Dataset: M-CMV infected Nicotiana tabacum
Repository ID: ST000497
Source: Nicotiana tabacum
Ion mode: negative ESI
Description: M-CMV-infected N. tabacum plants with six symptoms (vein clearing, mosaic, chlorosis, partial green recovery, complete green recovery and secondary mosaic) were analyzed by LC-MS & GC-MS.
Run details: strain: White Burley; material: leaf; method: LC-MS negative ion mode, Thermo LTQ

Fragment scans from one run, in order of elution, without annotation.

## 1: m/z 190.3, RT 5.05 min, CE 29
           m/z    intensidade
=============================
         190.1           1000
         175.9              7
         173.1             10
         170.1              6
         162.9              8
         161.1              5
         147.0              8
         145.8              8
         144.8             14

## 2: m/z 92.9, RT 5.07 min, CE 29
           m/z    intensidade
=============================
          92.8           1000
          62.0              1

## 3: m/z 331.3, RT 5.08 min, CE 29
           m/z    intensidade
=============================
         331.3            274
         314.3            245
         313.3           1000

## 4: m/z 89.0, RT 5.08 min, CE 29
           m/z    intensidade
=============================
          88.8           1000
          87.8            144

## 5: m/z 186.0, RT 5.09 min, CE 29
           m/z    intensidade
=============================
         186.1            289
         168.0            500
         166.9           1000
         165.9            447
         149.0            158
         148.0            442
         147.1            415
         145.9            160
         141.0            340
         125.0            368
         123.9            312
         122.8            139
         121.8            122
         115.7            152
          92.9            132
          92.0            194
          90.9            196
          89.8            127

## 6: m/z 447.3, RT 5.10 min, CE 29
           m/z    intensidade
=============================
         447.2           1000
         432.3             20
         428.7              9
         418.2             53
         417.1            207
         348.2             11
         347.2             78
         314.4             23
         313.4             23
         268.2              9
         267.2             14
         241.0             19
         179.0             27
         158.8             43
         152.8             12
         148.9             82

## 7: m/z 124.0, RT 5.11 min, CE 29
           m/z    intensidade
=============================
         123.8           1000
         105.0             57
          94.9             36
          92.9             24
          90.8            219
          79.9             87
          79.3             96
          61.7            320
          59.8             55

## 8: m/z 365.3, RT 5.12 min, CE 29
           m/z    intensidade
=============================
         348.3            184
         347.2           1000
         321.1             60

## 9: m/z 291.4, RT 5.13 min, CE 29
           m/z    intensidade
=============================
         289.2             69
         275.2             51
         274.1            100
         273.2            538
         247.2            218
         209.2             59
         197.0            149
         193.1             47
         186.1             98
         185.0           1000
         171.1            112
         125.0             62

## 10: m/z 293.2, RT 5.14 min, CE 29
           m/z    intensidade
=============================
         275.2           1000
         185.0             62
         171.0            230

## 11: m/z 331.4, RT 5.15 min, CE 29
           m/z    intensidade
=============================
         331.3            246
         314.3            229
         313.3           1000

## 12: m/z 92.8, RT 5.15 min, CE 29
           m/z    intensidade
=============================
          92.7           1000
          60.0              1
